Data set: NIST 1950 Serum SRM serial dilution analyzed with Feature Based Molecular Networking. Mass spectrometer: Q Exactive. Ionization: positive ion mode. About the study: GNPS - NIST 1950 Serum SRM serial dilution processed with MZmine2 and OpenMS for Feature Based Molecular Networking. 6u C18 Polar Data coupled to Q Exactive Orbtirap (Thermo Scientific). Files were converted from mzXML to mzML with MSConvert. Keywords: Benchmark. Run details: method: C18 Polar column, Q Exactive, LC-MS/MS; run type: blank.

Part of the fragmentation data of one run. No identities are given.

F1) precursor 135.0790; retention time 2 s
56.037:2 83.024:3 84.032:13 93.045:100 94.053:84 95.055:3 95.061:4 135.079:76

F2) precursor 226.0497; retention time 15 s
84.960:10 90.977:100 102.970:2 117.980:3 143.997:6 158.964:7 161.970:4 162.007:19

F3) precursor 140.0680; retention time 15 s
56.965:2 60.045:3 74.097:52 75.100:2 88.023:9 97.028:54 106.034:11 113.964:2 114.089:5 116.002:2 116.973:3 131.974:2 134.013:3 140.068:100

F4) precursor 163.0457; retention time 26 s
56.965:2 57.070:5 84.960:100 89.060:5 102.970:25 116.002:5 116.966:2 120.981:18 134.012:7 138.034:4 139.982:10 140.030:37 143.996:9 163.046:22

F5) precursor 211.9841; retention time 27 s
61.908:3 70.989:4 82.026:100 84.960:44 88.953:18 89.060:68 102.970:7 133.086:28 143.997:29 147.990:9 149.059:8 152.948:5 160.989:6 170.957:8 174.967:4 188.984:8 195.123:45

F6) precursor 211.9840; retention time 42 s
79.965:4 81.093:5 82.026:100 83.022:5 84.960:68 88.952:18 89.060:51 102.970:8 105.034:5 106.964:5 125.986:8 133.085:35 143.997:30 147.989:7 149.059:5 162.008:5 170.957:20 195.123:43

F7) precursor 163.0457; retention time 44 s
56.965:3 57.070:3 80.945:3 84.960:100 102.970:29 116.002:5 116.966:12 120.981:16 134.012:10 138.034:3 139.982:28 140.030:41 143.997:8 163.046:24

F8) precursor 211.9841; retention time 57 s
53.012:4 80.948:6 82.026:100 84.960:60 88.953:22 89.060:86 102.970:8 106.963:7 113.937:7 133.086:34 143.997:38 149.060:8 151.097:8 152.947:11 154.958:7 170.958:24 177.113:6 195.122:55

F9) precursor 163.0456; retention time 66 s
57.070:2 80.945:8 84.960:100 85.963:2 102.970:33 105.033:2 116.002:3 116.966:23 120.981:17 122.019:2 134.012:8 138.034:3 139.982:54 140.030:43 140.982:2 143.996:12 163.046:24

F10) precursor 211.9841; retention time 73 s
76.925:5 79.049:5 82.027:100 83.022:8 84.960:91 88.953:26 89.060:63 91.020:5 102.970:19 125.986:6 133.086:23 143.997:41 147.990:10 149.061:6 195.122:57

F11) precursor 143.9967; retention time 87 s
56.965:4 79.018:17 84.960:100 88.023:14 102.970:29 120.023:3 120.981:21 121.966:3 122.019:7 134.012:2 138.992:2 143.996:2

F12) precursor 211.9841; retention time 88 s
82.027:98 83.022:8 84.960:100 88.953:30 89.060:61 102.971:26 113.854:6 120.981:8 124.973:10 125.987:23 133.086:31 143.997:65 147.990:8 149.060:9 162.008:7 170.958:15 181.902:7 195.123:39
